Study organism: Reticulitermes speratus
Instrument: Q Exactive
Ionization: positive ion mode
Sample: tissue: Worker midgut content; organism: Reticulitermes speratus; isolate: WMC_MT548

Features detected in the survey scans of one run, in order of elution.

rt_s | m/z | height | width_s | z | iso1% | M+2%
1966 | 738.5288 | 9.1e4 | 20 | 1 | 42 | -
1966 | 304.1760 | 2.8e4 | 65 | - | - | -
1966 | 332.0681 | 2.4e4 | 34 | - | - | -
1968 | 939.4781 | 9.9e4 | 11 | 1 | 50 | -
1968 | 984.4670 | 4.1e4 | 11 | - | - | -
1968 | 252.2169 | 2.8e4 | 23 | - | - | -
1968 | 513.8425 | 2.8e4 | 45 | - | - | -
1968 | 828.5175 | 2.6e4 | 21 | - | - | -
1971 | 917.4843 | 1.3e5 | 9 | - | - | -
1971 | 919.4858 | 8.7e4 | 11 | 1 | 65 | 52
1971 | 985.4731 | 7.5e4 | 11 | - | - | -
1971 | 916.4789 | 6.3e4 | 9 | - | - | -
1971 | 969.4992 | 5.7e4 | 13 | - | - | -
1971 | 933.5302 | 4.7e4 | 9 | - | - | -
1971 | 548.4675 | 3.9e4 | 11 | - | - | -
1971 | 449.3604 | 3.7e4 | 38 | - | - | -
1971 | 448.3998 | 3.3e4 | 44 | - | - | -
1973 | 590.4551 | 1.0e5 | 11 | - | - | -
1973 | 464.4230 | 6.5e4 | 90 | - | - | -
1973 | 728.5226 | 6.3e4 | 13 | - | - | -
1973 | 614.4841 | 3.8e4 | 38 | - | - | -
1973 | 752.5655 | 3.6e4 | 9 | - | - | -
1973 | 687.2024 | 3.2e4 | 33 | - | - | -
1973 | 224.1281 | 3.2e4 | 67 | - | - | -
1973 | 761.2216 | 3.0e4 | 58 | - | - | -
1973 | 333.9745 | 3.0e4 | 61 | - | - | -
1973 | 239.1277 | 2.8e4 | 58 | - | - | -
1973 | 234.9565 | 2.5e4 | 15 | - | - | -
1975 | 657.5336 | 1.4e5 | 20 | 1 | 34 | -
1975 | 574.4810 | 8.5e4 | 11 | - | - | -
1975 | 401.2619 | 5.9e4 | 48 | - | - | -
1975 | 544.4577 | 5.3e4 | 15 | - | - | -
1975 | 318.2276 | 2.5e4 | 34 | - | - | -
1975 | 255.2319 | 2.5e4 | 45 | - | - | -
1977 | 750.4459 | 1.6e5 | 11 | 1 | 46 | -
1977 | 730.5794 | 8.7e4 | 11 | - | - | -
1977 | 774.4605 | 7.8e4 | 11 | - | - | -
1977 | 304.2298 | 7.0e4 | 34 | - | - | -
1977 | 739.5733 | 4.7e4 | 36 | - | - | -
1977 | 679.5152 | 4.5e4 | 18 | - | - | -
1977 | 512.3309 | 3.7e4 | 28 | - | - | -
1977 | 335.2220 | 3.5e4 | 26 | - | - | -
1977 | 321.2060 | 3.1e4 | 24 | - | - | -
1977 | 328.2846 | 2.5e4 | 24 | - | - | -
1980 | 734.4716 | 1.2e5 | 11 | 1 | 50 | -
1980 | 304.2666 | 7.0e4 | 20 | - | - | -
1980 | 251.2005 | 5.0e4 | 108 | - | - | -
1980 | 812.4155 | 4.9e4 | 9 | - | - | -
1980 | 549.4884 | 4.3e4 | 13 | - | - | -
1980 | 698.5226 | 3.7e4 | 11 | - | - | -
1980 | 332.2795 | 3.6e4 | 42 | - | - | -
1980 | 766.4199 | 3.4e4 | 8 | - | - | -
1980 | 476.3068 | 3.3e4 | 60 | - | - | -
1980 | 285.2060 | 3.3e4 | 63 | - | - | -
1980 | 262.1652 | 3.2e4 | 26 | - | - | -
1980 | 330.9768 | 2.7e4 | 47 | - | - | -
1980 | 269.2472 | 2.6e4 | 26 | - | - | -
1980 | 256.2634 | 2.5e4 | 16 | - | - | -
1981 | 446.2917 | 5.4e4 | 22 | - | - | -
1981 | 727.5729 | 5.1e4 | 13 | - | - | -
1981 | 638.6077 | 4.1e4 | 9 | - | - | -
1981 | 896.4535 | 3.7e4 | 11 | - | - | -
1981 | 230.1237 | 3.2e4 | 105 | - | - | -
1981 | 307.2561 | 2.7e4 | 65 | - | - | -
1984 | 864.5131 | 9.6e4 | 14 | - | - | -
1984 | 627.5349 | 9.4e4 | 9 | 1 | 57 | -
1984 | 947.5027 | 8.0e4 | 13 | 1 | 64 | -
1984 | 931.5299 | 7.8e4 | 11 | - | - | -
1984 | 916.5695 | 3.8e4 | 58 | - | - | -
1984 | 740.4664 | 3.6e4 | 52 | - | - | -
1984 | 772.5184 | 3.6e4 | 14 | - | - | -
1984 | 758.3430 | 3.1e4 | 14 | - | - | -
1984 | 866.5272 | 3.0e4 | 16 | - | - | -
1984 | 468.8061 | 2.4e4 | 24 | - | - | -
1986 | 668.6194 | 1.1e5 | 12 | - | - | -
1986 | 858.4955 | 1.1e5 | 14 | 1 | 42 | 58
1986 | 669.6233 | 8.0e4 | 12 | - | - | -
1986 | 917.5438 | 7.7e4 | 14 | 1 | 72 | -
1986 | 880.4794 | 7.1e4 | 16 | - | - | -
1986 | 759.6449 | 6.2e4 | 16 | - | - | -
1986 | 878.5273 | 6.2e4 | 16 | - | - | -
1986 | 873.5471 | 6.0e4 | 20 | - | - | -
1986 | 577.5190 | 5.2e4 | 11 | - | - | -
1986 | 570.4580 | 4.8e4 | 63 | - | - | -
1986 | 857.4958 | 4.2e4 | 13 | - | - | -
1986 | 941.4840 | 4.0e4 | 12 | - | - | -
1986 | 357.2357 | 3.8e4 | 27 | - | - | -
1986 | 330.9662 | 3.3e4 | 50 | - | - | -
1986 | 838.5105 | 2.8e4 | 16 | - | - | -
1986 | 251.1641 | 2.6e4 | 56 | - | - | -
1988 | 842.5214 | 1.3e5 | 16 | 1 | 52 | -
1988 | 848.5393 | 1.3e5 | 20 | 1 | 49 | -
1988 | 398.7620 | 7.2e4 | 22 | - | - | -
1988 | 768.5909 | 7.0e4 | 12 | - | - | -
1988 | 343.2842 | 3.6e4 | 40 | - | - | -
1988 | 926.4834 | 2.9e4 | 14 | - | - | -
1988 | 245.1746 | 2.9e4 | 65 | - | - | -
1991 | 423.7769 | 6.0e4 | 36 | - | - | -
1991 | 320.2068 | 3.6e4 | 40 | - | - | -
1991 | 609.3887 | 3.5e4 | 63 | - | - | -
1991 | 676.2981 | 3.2e4 | 63 | - | - | -
1991 | 279.2317 | 2.4e4 | 29 | - | - | -
1993 | 939.4772 | 9.0e4 | 9 | - | - | -
1993 | 985.4703 | 7.0e4 | 11 | - | - | -
1993 | 919.4852 | 6.6e4 | 11 | - | - | -
1993 | 916.4857 | 6.6e4 | 11 | - | - | -
1993 | 724.5721 | 5.2e4 | 9 | - | - | -
1993 | 330.9156 | 3.7e4 | 25 | - | - | -
1993 | 379.0977 | 2.7e4 | 35 | - | - | -
1993 | 371.1673 | 2.5e4 | 40 | - | - | -
1996 | 719.5449 | 3.5e4 | 31 | - | - | -
1996 | 230.2479 | 2.4e4 | 41 | - | - | -
1998 | 907.6075 | 6.8e4 | 22 | - | - | -
2000 | 830.5684 | 1.4e5 | 22 | - | - | -
2000 | 681.5317 | 1.2e5 | 22 | - | - | -
2000 | 447.3965 | 9.4e4 | 90 | - | - | -
2002 | 720.5911 | 1.5e5 | 11 | - | - | -
2002 | 592.4698 | 1.5e5 | 9 | - | - | -
2002 | 709.5263 | 1.2e5 | 20 | - | - | -
2002 | 445.1205 | 1.0e5 | 18 | - | - | -
2002 | 697.5045 | 9.9e4 | 20 | - | - | -
2002 | 458.1616 | 9.3e4 | 54 | - | - | -
2002 | 725.5004 | 8.8e4 | 18 | - | - | -
2002 | 998.2919 | 8.4e4 | 8 | - | - | -
2004 | 423.2752 | 1.6e5 | 27 | - | - | -
2004 | 864.5264 | 1.5e5 | 16 | 1 | 46 | -
2004 | 573.9010 | 1.5e5 | 27 | - | - | -
2004 | 686.2023 | 8.1e4 | 99 | - | - | -
2004 | 696.4384 | 7.0e4 | 29 | - | - | -
2004 | 659.2706 | 6.6e4 | 18 | - | - | -
2004 | 342.2639 | 5.5e4 | 47 | - | - | -
2004 | 350.3265 | 4.7e4 | 17 | - | - | -
2004 | 274.2738 | 4.6e4 | 22 | - | - | -
2004 | 251.0467 | 4.4e4 | 43 | - | - | -
2006 | 936.5263 | 1.6e5 | 11 | 1 | 54 | -
2006 | 783.5808 | 1.5e5 | 16 | - | - | -
2006 | 952.4979 | 1.5e5 | 15 | - | - | -
2006 | 920.5137 | 1.4e5 | 14 | - | - | -
2006 | 678.5083 | 1.2e5 | 13 | - | - | -
2006 | 841.0674 | 1.2e5 | 11 | - | - | -
2006 | 872.5519 | 1.2e5 | 11 | - | - | -
2006 | 379.2487 | 1.1e5 | 18 | - | - | -
2006 | 1011.5512 | 1.1e5 | 18 | - | - | -
2006 | 533.3410 | 1.1e5 | 18 | - | - | -
2006 | 852.5617 | 1.1e5 | 14 | - | - | -
2006 | 908.5265 | 1.1e5 | 18 | - | - | -
2006 | 547.4003 | 1.0e5 | 15 | - | - | -
2006 | 585.3552 | 1.0e5 | 11 | - | - | -
2006 | 325.1776 | 1.0e5 | 96 | - | - | -
2006 | 958.5173 | 9.3e4 | 14 | - | - | -
2006 | 490.3182 | 8.7e4 | 24 | - | - | -
2006 | 265.1321 | 7.6e4 | 130 | - | - | -
2006 | 224.1856 | 7.5e4 | 184 | - | - | -
2006 | 526.4319 | 6.4e4 | 29 | - | - | -
2006 | 251.1277 | 4.3e4 | 24 | - | - | -
2006 | 251.1854 | 4.2e4 | 29 | - | - | -
2008 | 608.3858 | 1.5e5 | 78 | - | - | -
2008 | 880.4997 | 1.3e5 | 20 | - | - | -
2008 | 828.5062 | 1.2e5 | 47 | 1 | 67 | -
2008 | 834.5244 | 9.6e4 | 23 | - | - | -
2008 | 482.4053 | 5.9e4 | 27 | - | - | -
2011 | 611.4653 | 9.0e4 | 9 | - | - | -
2011 | 436.1797 | 7.4e4 | 50 | - | - | -
2013 | 273.1848 | 5.7e4 | 27 | - | - | -
2013 | 285.2062 | 3.5e4 | 12 | - | - | -
2015 | 727.5387 | 6.0e4 | 12 | - | - | -
2015 | 488.3950 | 5.8e4 | 80 | - | - | -
2015 | 749.5803 | 4.9e4 | 9 | - | - | -
2015 | 295.0036 | 4.3e4 | 23 | - | - | -
2015 | 764.5673 | 3.6e4 | 16 | - | - | -
2015 | 239.1431 | 3.5e4 | 16 | - | - | -
2015 | 357.2356 | 3.4e4 | 23 | - | - | -
2015 | 444.4194 | 3.2e4 | 9 | - | - | -
2017 | 790.5508 | 1.7e5 | 43 | - | - | -
2017 | 868.5897 | 9.7e4 | 12 | 1 | 64 | -
2017 | 760.4852 | 9.3e4 | 14 | 1 | 69 | -
2017 | 873.5481 | 5.0e4 | 9 | - | - | -
2017 | 675.5460 | 3.8e4 | 12 | - | - | -
2017 | 249.1847 | 2.9e4 | 47 | - | - | -
2017 | 335.2219 | 2.7e4 | 57 | - | - | -
2017 | 307.2564 | 2.4e4 | 14 | - | - | -
2020 | 726.5050 | 1.6e5 | 16 | 1 | 63 | 23
2020 | 776.4612 | 1.3e5 | 14 | 1 | 53 | -
2020 | 832.5054 | 7.8e4 | 34 | - | - | -
2020 | 800.4763 | 7.3e4 | 12 | - | - | -
2020 | 792.4351 | 5.3e4 | 12 | - | - | -
2020 | 575.5037 | 4.5e4 | 16 | - | - | -
2020 | 743.4825 | 4.1e4 | 12 | - | - | -
2020 | 401.7634 | 3.2e4 | 21 | - | - | -
2020 | 524.5042 | 3.1e4 | 12 | - | - | -
2020 | 241.2162 | 2.5e4 | 19 | - | - | -
2020 | 316.0016 | 2.4e4 | 21 | - | - | -
2022 | 576.4963 | 1.3e5 | 12 | 1 | 50 | -
2022 | 746.6059 | 5.2e4 | 16 | - | - | -
2022 | 816.4491 | 4.7e4 | 9 | - | - | -
2022 | 691.5661 | 4.1e4 | 11 | - | - | -
2022 | 331.9739 | 3.4e4 | 23 | - | - | -
2022 | 799.5569 | 3.3e4 | 14 | - | - | -
2025 | 536.5040 | 1.3e5 | 12 | 1 | 40 | -
2025 | 360.9906 | 1.1e5 | 48 | - | - | -
